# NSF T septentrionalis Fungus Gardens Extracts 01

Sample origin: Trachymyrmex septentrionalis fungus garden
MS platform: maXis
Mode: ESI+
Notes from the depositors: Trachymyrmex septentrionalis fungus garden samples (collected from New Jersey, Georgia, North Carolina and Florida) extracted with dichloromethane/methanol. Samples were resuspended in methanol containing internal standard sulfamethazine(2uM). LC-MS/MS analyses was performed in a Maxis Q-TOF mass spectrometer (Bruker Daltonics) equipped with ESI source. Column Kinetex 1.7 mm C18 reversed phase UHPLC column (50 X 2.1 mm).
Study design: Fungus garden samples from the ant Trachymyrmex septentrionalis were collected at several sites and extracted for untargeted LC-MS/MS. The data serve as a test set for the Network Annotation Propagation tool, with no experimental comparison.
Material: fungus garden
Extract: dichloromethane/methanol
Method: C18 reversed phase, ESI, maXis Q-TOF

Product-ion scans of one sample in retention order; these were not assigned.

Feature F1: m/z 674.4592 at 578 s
	175.150|11.87
	184.073|15.91
	211.097|13.66
	250.137|13.89
	279.159|13.33
	293.174|29.79
	294.128|21.06
	295.212|13.21
	313.147|15.11
	335.217|27.54
	340.213|13.21
	377.186|13.10
	391.290|22.29
	393.221|13.77
	397.288|12.21
	421.266|29.13
	575.504|35.38
	576.490|14.22
	611.479|33.81
	659.393|12.66
	671.375|14.33
	674.461|100.00

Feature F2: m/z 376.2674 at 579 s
	183.118|4.38
	196.169|4.56
	209.124|3.38
	230.146|2.00
	248.162|4.44
	249.165|5.31
	288.016|4.38
	294.121|4.06
	294.189|100.00
	295.190|16.87
	296.188|3.06
	333.156|6.12
	374.362|3.19
	376.266|41.43

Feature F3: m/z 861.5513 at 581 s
	219.177|4.62
	267.124|3.59
	415.174|100.00
	416.177|24.85
	417.180|4.93
	471.238|93.99
	472.241|20.85
	473.242|5.15
	527.300|90.72
	528.302|31.88
	529.306|3.94
	563.227|32.13
	564.231|10.41
	581.236|8.47
	583.360|11.44
	619.289|17.93
	620.292|8.44
	675.352|16.53
	676.357|5.73
	731.415|15.31
	732.416|9.98
	861.553|11.75

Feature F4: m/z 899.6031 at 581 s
	204.148|1.23
	219.174|30.22
	220.180|2.18
	230.195|1.31
	231.102|1.23
	257.232|1.26
	304.085|1.92
	366.371|3.55
	388.178|2.44
	393.321|1.47
	397.159|1.40
	406.189|3.77
	536.336|1.94
	588.243|1.22
	599.503|10.73
	600.508|4.54
	601.506|1.46
	665.412|1.28
	681.449|1.36
	683.444|1.45
	751.449|1.21
	899.603|100.00

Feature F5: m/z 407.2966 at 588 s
	179.058|8.23
	182.069|5.79
	187.112|18.99
	203.164|4.35
	203.182|4.11
	207.088|4.02
	221.098|100.00
	222.103|11.19
	223.102|3.78
	224.094|4.40
	229.152|7.13
	235.114|4.79
	235.149|3.97
	245.220|4.83
	263.175|3.83
	277.164|11.58
	305.225|3.78
	319.216|6.74
	339.213|4.26
	389.291|6.41
	405.191|4.50
	407.295|27.81

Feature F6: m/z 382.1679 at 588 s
	165.979|6.64
	166.987|3.58
	182.104|3.77
	199.965|100.00
	200.966|23.11
	201.964|13.46
	203.026|3.20
	269.076|4.35
	284.286|3.06
	284.316|2.72
	298.063|4.73
	299.305|2.39
	334.093|2.63
	340.362|11.36
	341.359|5.35
	351.887|2.53
	380.230|4.01

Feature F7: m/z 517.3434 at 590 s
	182.056|3.35
	190.904|3.09
	251.046|53.47
	252.054|8.39
	253.053|3.13
	254.151|2.63
	307.109|78.12
	308.108|13.67
	338.118|2.77
	353.237|2.95
	363.174|100.00
	364.174|29.69
	365.175|7.77
	377.193|6.23
	380.215|2.70
	404.066|2.88
	407.237|7.06
	419.232|4.35
	420.240|8.92
	420.406|2.91
	503.331|5.29
	515.356|2.91

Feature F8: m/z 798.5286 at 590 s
	184.074|17.90
	211.134|7.68
	217.102|14.09
	247.168|10.04
	261.253|10.89
	283.101|7.76
	300.159|7.34
	348.148|12.07
	421.257|8.86
	454.350|8.18
	476.311|7.68
	524.361|9.28
	529.382|7.01
	585.486|100.00
	586.492|42.63
	587.374|7.43
	587.505|11.98
	598.491|11.65
	599.503|41.77
	605.565|10.46
	711.679|9.11
	795.539|17.90

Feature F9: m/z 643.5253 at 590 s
	227.061|10.83
	253.069|10.58
	254.074|17.36
	283.124|18.93
	303.232|9.92
	313.263|10.18
	321.187|16.71
	346.283|13.96
	363.309|10.58
	372.253|10.71
	377.193|15.15
	412.384|11.36
	421.266|12.66
	422.263|9.92
	427.319|10.05
	478.249|10.97
	500.361|10.05
	575.503|12.93
	605.542|13.71
	622.281|10.83
	641.489|11.88
	643.522|100.00

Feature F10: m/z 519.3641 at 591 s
	183.058|10.43
	215.096|5.49
	229.040|5.29
	251.047|41.50
	253.056|4.59
	307.115|23.99
	309.112|4.17
	339.266|4.45
	340.998|4.24
	355.224|5.22
	363.176|29.57
	364.167|7.44
	377.182|4.80
	389.221|4.52
	407.237|36.57
	408.244|5.70
	409.283|4.94
	420.240|5.42
	475.401|4.66
	485.398|5.15
	517.415|6.82
	519.361|100.00

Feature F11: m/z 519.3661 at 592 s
	183.134|5.93
	201.162|6.21
	202.151|8.44
	218.976|7.95
	251.048|25.39
	256.264|5.72
	265.062|5.93
	307.108|6.07
	377.186|17.10
	378.181|10.68
	393.257|6.35
	407.240|30.83
	408.239|7.68
	418.340|5.30
	459.420|5.86
	461.355|10.68
	463.288|10.19
	517.314|5.65
	517.397|16.96
	517.444|6.14
	517.509|5.93
	519.366|100.00

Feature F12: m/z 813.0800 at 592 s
	313.203|22.55
	362.161|60.45
	380.170|61.91
	389.253|26.81
	390.262|33.01
	447.291|51.32
	561.358|25.00
	563.383|29.74
	597.493|88.72
	598.490|28.10
	599.505|73.54
	600.524|49.83
	621.416|50.49
	643.529|100.00
	644.530|67.33
	677.453|24.02
	679.459|28.93
	680.461|31.54
	737.509|39.55
	795.564|23.03
	809.565|31.37
	811.574|24.67

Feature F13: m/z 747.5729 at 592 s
	186.075|3.16
	241.071|2.83
	247.246|3.06
	303.204|2.93
	329.183|2.80
	339.292|3.45
	345.218|11.55
	401.281|4.26
	466.371|2.90
	467.368|3.12
	520.367|3.84
	581.502|3.68
	603.525|8.46
	604.528|4.65
	605.544|10.87
	606.543|4.00
	633.427|6.60
	635.440|9.38
	718.488|3.58
	744.520|3.68
	745.570|19.40
	747.573|100.00

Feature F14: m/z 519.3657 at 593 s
	216.182|13.78
	233.227|7.10
	237.216|7.95
	251.047|100.00
	251.141|11.36
	251.190|8.81
	252.049|26.27
	291.025|8.24
	295.195|13.49
	307.295|10.65
	321.208|13.21
	349.023|8.24
	363.168|7.10
	378.181|12.93
	407.243|45.61
	409.252|8.10
	433.324|7.39
	497.151|7.39
	503.339|26.42
	507.188|8.10
	517.461|10.80
	519.369|33.52

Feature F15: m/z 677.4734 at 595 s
	233.131|13.49
	237.158|18.09
	251.139|24.10
	279.135|23.19
	309.145|23.60
	326.220|13.73
	353.206|39.14
	354.206|13.57
	391.257|100.00
	391.308|16.77
	393.203|15.95
	409.269|22.86
	421.263|22.20
	465.332|28.30
	466.334|14.31
	483.343|24.67
	505.327|17.03
	521.396|20.07
	551.413|13.40
	576.499|17.10
	595.468|33.79
	675.530|13.82

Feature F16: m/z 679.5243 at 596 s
	251.136|6.56
	279.134|22.07
	307.203|7.45
	318.241|4.91
	353.203|15.41
	363.260|6.90
	371.218|4.91
	385.309|5.65
	391.260|100.00
	392.262|18.92
	393.262|4.99
	409.274|12.01
	421.269|5.34
	465.338|35.11
	483.338|14.71
	493.388|7.29
	521.389|11.86
	567.404|13.93
	595.454|12.40
	676.491|5.15
	677.406|6.09
	679.523|18.05

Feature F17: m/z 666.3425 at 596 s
	178.135|11.84
	221.152|12.09
	239.145|15.23
	279.137|11.71
	293.197|14.48
	320.109|13.73
	334.292|11.08
	337.222|20.65
	351.266|100.00
	352.270|51.90
	356.110|25.32
	369.306|21.15
	383.239|18.01
	394.215|13.73
	411.379|19.02
	495.258|13.48
	499.353|34.13
	508.364|13.98
	552.355|46.61
	553.357|24.56
	664.480|43.19
	666.341|62.84

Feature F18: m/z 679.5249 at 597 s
	251.136|11.58
	279.134|29.81
	280.133|6.98
	297.137|12.59
	353.209|15.58
	363.267|9.92
	391.259|100.00
	392.263|34.23
	409.272|21.51
	421.268|7.41
	437.333|15.76
	465.327|10.30
	483.343|16.28
	521.392|35.79
	522.394|13.15
	567.402|10.83
	595.471|24.17
	596.460|21.98
	597.950|6.36
	621.421|8.12
	677.452|8.69
	679.523|16.53

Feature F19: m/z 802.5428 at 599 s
	291.089|15.59
	293.102|40.06
	293.171|15.98
	295.107|16.78
	309.096|31.27
	311.110|71.24
	312.117|16.19
	367.179|19.98
	377.245|15.98
	597.485|34.67
	619.469|100.00
	620.471|49.85
	621.489|17.88
	741.543|49.34
	742.538|27.88
	742.580|15.98
	743.459|35.57
	744.463|33.06
	745.465|19.89
	799.559|16.88
	800.546|20.98
	802.547|73.93

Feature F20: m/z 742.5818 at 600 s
	239.054|69.48
	239.095|22.14
	240.057|22.49
	262.253|29.20
	276.267|100.00
	281.053|33.33
	286.274|24.94
	299.064|71.83
	300.065|28.08
	301.057|21.36
	311.109|26.95
	359.027|29.42
	361.023|18.46
	415.035|23.27
	544.510|43.97
	562.525|17.33
	600.505|30.32
	601.522|51.66
	602.517|33.11
	603.537|23.72
	604.545|24.61
	633.449|17.79

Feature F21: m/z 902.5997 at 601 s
	217.104|6.54
	277.220|4.58
	305.982|27.00
	306.026|4.93
	306.981|10.86
	307.986|7.86
	309.131|14.17
	346.208|4.89
	361.189|5.08
	369.152|5.47
	377.130|4.43
	406.179|5.20
	407.187|6.89
	648.378|4.97
	736.493|6.51
	786.511|4.66
	790.485|4.54
	842.573|13.48
	843.594|4.66
	846.580|6.27
	900.585|18.79
	902.596|100.00

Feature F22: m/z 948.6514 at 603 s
	184.071|14.44
	219.172|12.33
	429.194|57.20
	430.205|16.44
	435.208|14.05
	485.249|73.05
	486.252|51.24
	541.318|100.00
	542.320|55.67
	543.324|15.78
	595.254|65.11
	596.255|28.02
	597.374|26.97
	598.378|11.48
	651.316|35.76
	652.327|19.51
	653.444|22.08
	723.626|15.01
	887.576|30.88
	944.602|15.87
	945.668|20.56
	946.663|14.54

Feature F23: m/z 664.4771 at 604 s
	227.200|9.85
	261.127|3.90
	262.145|4.72
	278.139|7.40
	295.201|9.21
	334.202|4.54
	336.218|3.98
	346.283|4.59
	351.300|4.03
	369.316|4.27
	380.212|5.63
	398.205|4.67
	440.226|15.09
	492.326|19.52
	493.327|5.85
	508.356|6.33
	510.338|6.73
	550.368|8.30
	552.354|67.04
	553.354|13.75
	662.494|34.20
	664.478|100.00

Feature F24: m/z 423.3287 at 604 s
	191.140|17.96
	195.121|10.19
	203.046|9.92
	209.132|15.28
	210.194|12.34
	223.116|100.00
	227.132|10.59
	237.135|21.45
	239.128|9.11
	241.191|9.38
	251.143|13.13
	257.226|17.70
	261.238|16.49
	293.196|24.54
	294.192|9.92
	295.186|19.30
	311.203|15.01
	313.189|10.59
	335.242|56.59
	336.251|16.49
	405.368|11.53
	423.325|91.94

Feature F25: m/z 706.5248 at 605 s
	257.228|3.36
	265.181|4.77
	306.139|6.59
	324.144|3.34
	334.131|4.48
	352.144|3.96
	370.149|6.77
	418.258|8.62
	419.256|4.24
	428.253|4.44
	436.278|3.76
	438.273|3.10
	464.270|6.73
	482.274|24.74
	483.280|5.32
	576.379|4.55
	594.402|57.71
	595.406|11.87
	596.402|7.52
	645.469|3.19
	703.522|5.21
	706.524|100.00

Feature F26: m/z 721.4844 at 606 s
	221.081|16.98
	241.200|8.55
	249.075|20.04
	263.127|12.83
	267.080|22.52
	268.089|12.25
	285.097|10.85
	286.093|8.55
	308.147|23.17
	324.153|13.01
	332.150|20.68
	350.165|14.93
	420.277|8.04
	453.212|11.10
	462.286|13.98
	577.512|10.78
	607.348|9.64
	607.387|11.93
	610.360|8.36
	661.470|13.21
	719.471|57.81
	721.483|100.00

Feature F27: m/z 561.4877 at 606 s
	163.116|9.30
	175.141|12.47
	195.149|10.00
	250.256|19.64
	251.046|14.59
	253.135|10.12
	262.212|10.94
	262.251|100.00
	264.923|12.59
	281.256|10.71
	309.074|11.29
	310.302|14.94
	371.208|11.41
	377.182|9.53
	389.234|14.12
	419.375|13.29
	502.344|16.71
	503.341|10.59
	504.358|12.94
	558.401|12.83
	559.393|10.35
	559.510|14.82

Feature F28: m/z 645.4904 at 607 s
	177.087|100.00
	178.087|16.09
	193.120|51.76
	194.122|10.72
	209.152|11.51
	217.123|10.06
	226.124|8.15
	245.111|9.52
	265.177|67.48
	286.142|27.59
	304.158|18.96
	309.205|55.42
	322.167|13.46
	337.234|56.10
	338.239|9.06
	378.224|39.06
	379.223|9.72
	397.289|10.27
	406.218|17.63
	469.348|27.59
	490.354|7.44
	643.528|11.39

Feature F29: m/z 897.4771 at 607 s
	205.119|7.64
	217.107|5.84
	342.183|5.69
	360.180|5.80
	364.174|6.64
	406.188|36.45
	407.188|18.25
	415.177|16.67
	462.239|7.79
	480.267|5.95
	563.225|100.00
	564.228|41.11
	565.239|7.03
	619.291|73.24
	620.293|24.54
	621.292|10.04
	675.352|36.79
	676.359|25.12
	711.279|7.64
	731.414|10.08
	838.603|6.07
	894.585|6.52

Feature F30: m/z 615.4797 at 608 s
	177.088|94.04
	178.084|6.11
	193.120|100.00
	194.121|19.26
	195.064|8.26
	207.131|3.95
	209.149|6.37
	223.057|5.84
	237.147|4.11
	241.069|6.17
	257.232|5.22
	265.173|8.95
	309.203|24.62
	310.210|12.87
	325.232|11.91
	337.233|68.75
	338.237|14.76
	469.350|36.67
	470.356|11.91
	497.378|20.70
	498.383|4.11
	516.387|4.64

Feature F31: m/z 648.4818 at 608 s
	177.086|37.43
	190.123|18.69
	193.117|33.96
	245.121|23.55
	265.176|19.80
	286.144|100.00
	287.151|15.81
	304.154|18.24
	309.209|14.90
	310.218|9.43
	322.171|21.20
	337.235|20.46
	350.159|11.53
	360.222|13.50
	361.218|9.10
	378.228|65.19
	379.229|25.24
	406.219|29.74
	469.354|9.34
	490.353|23.43
	646.246|20.04
	648.480|33.35

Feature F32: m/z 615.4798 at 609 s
	177.088|100.00
	177.160|6.18
	193.117|69.92
	194.123|12.28
	195.062|37.94
	197.080|7.94
	198.153|7.14
	201.162|7.28
	221.042|10.52
	223.059|33.08
	225.073|12.87
	241.072|18.53
	265.188|6.76
	309.202|57.86
	324.309|6.54
	337.236|51.61
	338.239|9.05
	353.264|18.02
	469.346|51.03
	470.348|16.61
	497.382|16.17
	569.389|7.06

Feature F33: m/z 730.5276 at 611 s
	184.076|3.99
	193.081|4.75
	195.099|5.67
	209.084|4.19
	221.080|8.81
	237.074|9.99
	239.095|21.57
	247.148|3.67
	255.083|4.34
	257.101|11.30
	258.110|3.48
	274.143|3.03
	279.083|5.61
	281.102|6.38
	340.212|3.05
	351.213|3.24
	589.514|8.44
	590.528|4.10
	591.562|4.40
	618.399|8.16
	728.509|16.93
	730.521|100.00

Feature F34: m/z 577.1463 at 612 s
	173.130|2.74
	187.110|28.91
	188.113|8.99
	208.134|4.28
	215.178|5.79
	229.152|2.23
	243.174|31.81
	244.175|2.79
	252.124|4.39
	261.130|6.35
	298.136|3.22
	354.099|14.81
	354.192|8.36
	356.095|5.21
	382.161|5.73
	382.198|3.03
	383.169|2.29
	410.162|100.00
	411.161|19.97
	412.162|8.23
	575.555|2.25
	577.152|8.71

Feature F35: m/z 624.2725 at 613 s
	193.048|7.08
	211.063|3.19
	221.043|3.71
	249.014|3.04
	305.079|9.15
	324.290|3.06
	345.160|3.42
	361.139|26.90
	379.148|3.19
	380.066|3.58
	417.206|11.78
	418.104|3.11
	418.201|2.77
	456.076|2.57
	512.145|24.26
	513.147|6.62
	514.151|2.94
	568.211|58.01
	569.212|27.47
	570.211|8.01
	622.033|3.04
	624.273|100.00

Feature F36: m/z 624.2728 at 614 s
	193.053|9.62
	257.224|4.22
	305.077|19.01
	307.083|5.65
	345.161|7.05
	361.137|44.56
	362.144|6.22
	379.150|4.20
	380.052|5.99
	401.219|4.48
	417.198|12.67
	418.100|6.56
	418.198|5.19
	512.152|19.60
	513.148|5.82
	514.143|5.76
	568.210|78.42
	569.216|20.01
	570.207|11.13
	571.212|7.31
	622.028|4.37
	624.269|100.00

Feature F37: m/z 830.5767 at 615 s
	236.030|7.59
	288.154|3.31
	297.128|3.17
	307.175|2.17
	320.077|2.55
	332.147|2.84
	334.163|16.97
	335.165|7.04
	336.173|2.39
	339.129|2.01
	352.174|2.57
	599.493|3.04
	718.454|3.16
	719.448|4.48
	768.546|2.80
	769.537|2.24
	770.550|8.53
	770.602|2.68
	771.555|8.04
	827.588|2.88
	828.561|17.69
	830.577|100.00

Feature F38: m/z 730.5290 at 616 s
	193.083|6.90
	211.099|4.09
	237.074|14.99
	238.077|7.40
	239.091|56.01
	240.096|8.65
	255.087|8.01
	257.103|13.37
	294.134|32.45
	295.133|4.53
	297.276|5.09
	312.148|6.65
	321.202|4.79
	391.281|19.03
	392.283|7.40
	477.315|27.66
	478.321|4.96
	589.522|6.32
	590.535|4.00
	618.395|8.30
	728.505|13.28
	730.521|100.00

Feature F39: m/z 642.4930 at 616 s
	175.038|11.84
	193.049|17.07
	202.072|19.02
	211.060|66.94
	213.074|22.53
	229.071|100.00
	245.226|5.69
	263.126|5.69
	268.188|15.86
	286.193|6.49
	296.185|35.40
	297.188|6.21
	297.283|7.53
	314.194|27.59
	315.202|7.82
	332.207|8.33
	337.101|5.69
	344.027|7.07
	398.326|26.61
	426.325|7.53
	444.338|6.26
	562.182|5.86

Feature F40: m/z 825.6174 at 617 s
	237.113|4.34
	252.136|4.36
	260.165|5.18
	288.158|16.76
	295.112|11.38
	306.168|25.05
	307.172|12.60
	316.153|9.55
	332.146|19.14
	334.165|100.00
	335.165|20.34
	350.160|18.01
	350.208|4.07
	352.174|67.43
	353.177|20.84
	390.201|5.38
	477.320|7.62
	486.359|4.92
	498.337|4.31
	599.500|7.68
	821.525|5.59
	823.568|5.79

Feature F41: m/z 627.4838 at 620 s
	167.069|5.36
	177.049|6.19
	177.087|10.94
	193.048|17.52
	194.057|4.75
	195.066|17.79
	196.065|3.98
	211.056|13.87
	213.077|100.00
	217.191|4.53
	221.043|4.25
	227.206|4.03
	255.070|5.80
	263.128|3.98
	323.232|4.70
	355.077|5.14
	397.386|3.70
	464.705|4.25
	538.392|4.42
	560.268|7.29
	589.519|5.08
	624.557|3.98

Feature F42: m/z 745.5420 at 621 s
	251.090|6.86
	253.104|4.24
	263.235|3.16
	264.269|3.88
	269.102|4.26
	290.137|4.94
	308.149|21.77
	572.389|9.25
	600.510|17.25
	601.509|14.74
	602.512|4.17
	630.401|4.48
	632.408|13.67
	633.419|4.70
	666.526|7.19
	667.528|3.58
	684.518|30.94
	685.514|14.77
	688.513|9.34
	742.523|12.94
	743.523|7.44
	745.539|100.00

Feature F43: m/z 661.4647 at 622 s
	222.196|5.75
	226.155|4.72
	251.196|6.49
	255.214|5.16
	278.155|4.42
	297.205|5.16
	298.206|5.60
	362.350|4.62
	391.263|6.54
	447.311|10.37
	461.394|4.42
	477.318|14.00
	489.311|9.78
	507.321|5.90
	549.338|17.83
	550.353|7.57
	551.350|13.85
	603.456|8.36
	658.473|6.88
	658.980|9.63
	659.490|11.99
	661.467|100.00

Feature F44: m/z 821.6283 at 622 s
	236.030|17.10
	277.156|16.61
	315.202|30.83
	317.222|43.92
	332.145|35.77
	334.165|36.25
	343.201|14.22
	345.217|20.80
	352.176|71.04
	361.212|49.34
	368.205|13.40
	371.202|25.17
	389.207|100.00
	390.209|33.23
	407.213|12.92
	435.279|20.23
	449.305|21.63
	477.324|32.50
	480.327|24.34
	547.406|22.36
	565.406|13.07
	761.610|13.07

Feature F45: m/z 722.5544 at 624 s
	216.141|11.19
	241.189|8.42
	242.102|10.36
	244.137|21.83
	246.098|9.94
	250.141|18.79
	251.099|28.32
	252.090|10.02
	262.145|28.25
	272.129|11.88
	279.141|9.67
	290.137|26.73
	294.134|14.01
	306.137|8.84
	308.147|100.00
	309.154|19.89
	340.207|27.83
	382.217|7.39
	410.285|7.53
	452.333|13.75
	470.345|8.01
	498.284|13.81

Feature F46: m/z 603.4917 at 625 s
	205.103|15.10
	214.981|14.73
	229.002|11.05
	243.174|20.81
	287.239|37.94
	294.139|11.24
	303.225|11.60
	305.153|14.37
	317.213|18.42
	361.024|18.42
	370.126|13.26
	389.062|12.52
	435.300|13.26
	465.237|12.71
	489.256|11.24
	490.193|18.79
	518.244|13.26
	600.480|12.71
	601.330|16.76
	601.547|25.22
	601.592|12.89
	603.493|100.00

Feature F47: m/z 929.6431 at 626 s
	257.080|3.80
	365.121|5.78
	440.243|3.49
	521.326|4.20
	572.425|3.39
	587.209|3.90
	599.490|4.20
	600.500|3.46
	621.482|7.79
	647.435|4.53
	719.468|5.47
	720.459|4.47
	736.513|5.17
	762.503|13.90
	784.482|3.33
	847.657|13.81
	848.639|8.00
	849.662|5.78
	869.614|36.55
	870.626|20.29
	927.733|4.97
	929.650|100.00

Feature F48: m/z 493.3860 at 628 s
	223.131|5.50
	257.113|2.09
	269.133|26.32
	270.139|5.56
	381.260|100.00
	382.261|24.02
	383.269|4.87
	493.385|74.27

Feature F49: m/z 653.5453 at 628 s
	190.122|13.17
	192.136|21.95
	193.087|2.21
	216.103|6.58
	218.118|7.13
	220.098|16.81
	225.073|3.28
	234.112|4.29
	236.126|13.61
	238.105|2.79
	238.138|2.73
	262.107|61.62
	263.114|10.99
	264.124|100.00
	265.123|13.44
	280.117|21.20
	281.120|4.44
	282.133|15.78
	283.137|3.77
	432.232|5.18
	544.361|23.75
	545.361|3.59

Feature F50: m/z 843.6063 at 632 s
	266.041|6.01
	273.230|4.28
	279.155|4.75
	305.148|6.43
	321.099|5.76
	339.105|6.56
	365.209|4.92
	375.240|4.37
	601.511|5.21
	650.477|9.08
	732.490|4.41
	761.601|16.93
	762.608|12.77
	763.605|4.62
	783.584|43.58
	784.477|11.60
	784.525|7.52
	784.586|24.74
	785.589|19.08
	794.825|4.45
	841.611|7.43
	843.603|100.00

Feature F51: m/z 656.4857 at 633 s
	192.141|6.48
	211.059|3.53
	223.097|7.07
	227.092|3.71
	236.128|5.27
	255.085|5.65
	263.113|4.82
	264.119|13.48
	265.129|6.72
	269.096|4.16
	282.136|16.08
	283.147|4.12
	334.238|4.68
	374.098|4.05
	408.312|5.55
	432.227|5.68
	434.239|3.53
	544.363|25.51
	545.358|13.96
	546.374|16.32
	653.488|3.53
	656.484|100.00

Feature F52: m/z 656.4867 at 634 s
	191.172|7.29
	192.134|19.03
	195.059|7.94
	225.073|14.23
	237.075|6.01
	237.230|6.29
	261.782|6.51
	264.119|18.74
	269.100|16.46
	282.133|21.31
	350.223|6.29
	396.138|7.01
	434.255|7.15
	447.340|6.94
	544.368|13.23
	545.373|20.24
	546.373|43.07
	552.359|6.87
	653.491|7.08
	653.524|6.01
	654.532|6.01
	656.483|100.00

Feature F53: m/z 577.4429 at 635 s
	191.178|16.72
	207.178|26.05
	223.164|13.90
	233.160|13.02
	248.147|12.85
	253.179|33.11
	268.984|13.73
	271.187|31.15
	272.193|13.38
	309.331|13.02
	310.310|19.36
	311.305|13.02
	328.086|21.83
	405.293|12.67
	453.227|12.85
	516.392|16.02
	517.418|29.39
	518.410|14.61
	519.424|12.67
	545.349|12.67
	575.503|12.50
	577.437|100.00

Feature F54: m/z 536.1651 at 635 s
	221.085|7.76
	223.062|6.74
	225.045|9.84
	227.021|4.46
	239.096|17.35
	281.052|39.92
	282.049|5.29
	282.278|15.83
	283.290|4.81
	297.082|4.56
	299.062|100.00
	300.064|13.20
	301.061|10.92
	326.973|11.40
	341.012|13.17
	344.976|21.14
	345.974|8.07
	346.970|4.81
	359.027|9.18
	360.027|6.43
	415.036|14.66
	417.038|4.59

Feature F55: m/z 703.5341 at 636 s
	177.088|69.24
	178.094|10.89
	193.119|35.67
	194.124|5.67
	265.177|100.00
	265.249|6.87
	279.179|7.23
	281.201|10.81
	295.176|6.66
	297.192|6.45
	337.233|81.54
	338.238|18.62
	353.263|12.78
	409.291|6.08
	425.319|33.86
	426.324|7.89
	492.326|17.50
	497.386|17.38
	498.389|8.47
	550.415|8.92
	563.506|8.34
	594.400|8.18

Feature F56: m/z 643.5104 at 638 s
	177.089|74.37
	178.095|8.89
	191.104|4.70
	193.119|99.56
	218.103|4.40
	249.143|4.66
	251.043|4.19
	265.182|14.65
	278.171|4.27
	297.276|8.29
	337.234|100.00
	338.240|12.48
	353.267|13.62
	355.250|4.14
	365.186|4.61
	388.269|4.74
	486.381|4.53
	487.324|4.06
	497.378|44.60
	498.378|12.94
	513.250|5.21
	641.415|4.57

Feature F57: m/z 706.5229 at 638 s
	177.087|17.85
	193.122|13.72
	265.171|19.03
	266.180|16.10
	327.077|20.21
	337.237|14.92
	400.247|12.54
	439.201|24.06
	453.220|14.09
	454.216|14.37
	548.403|14.00
	550.402|15.28
	565.344|43.46
	566.344|19.85
	579.359|18.12
	594.400|24.89
	595.408|14.64
	605.449|12.45
	691.478|83.98
	692.485|43.29
	704.486|12.72
	706.523|100.00

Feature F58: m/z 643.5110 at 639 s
	177.087|83.89
	178.087|7.19
	193.120|85.11
	194.122|4.60
	209.151|5.21
	235.165|2.41
	265.177|7.08
	337.233|100.00
	338.237|28.61
	339.233|2.35
	353.264|13.00
	355.242|3.94
	409.287|2.50
	497.382|43.68
	498.379|12.90
	515.391|2.73
	604.408|2.30
	643.506|2.05

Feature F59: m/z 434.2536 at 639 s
	167.994|14.40
	168.998|4.63
	191.065|2.68
	267.052|3.62
	336.258|1.77
	339.304|3.13
	351.281|1.98
	369.071|2.37
	382.262|2.71
	400.271|2.26
	416.254|3.52
	417.264|1.67
	425.072|2.12
	432.158|2.30
	432.283|4.49
	434.256|100.00

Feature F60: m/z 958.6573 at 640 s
	280.127|2.23
	293.114|2.15
	322.291|2.05
	340.104|2.35
	341.103|2.11
	379.185|2.17
	391.180|2.13
	406.189|6.95
	407.191|7.07
	408.187|4.50
	463.254|2.69
	616.399|2.47
	643.456|2.17
	720.466|2.17
	774.508|2.99
	786.516|3.41
	790.515|2.29
	899.627|2.19
	902.621|3.54
	956.444|2.25
	956.633|14.09
	958.657|100.00
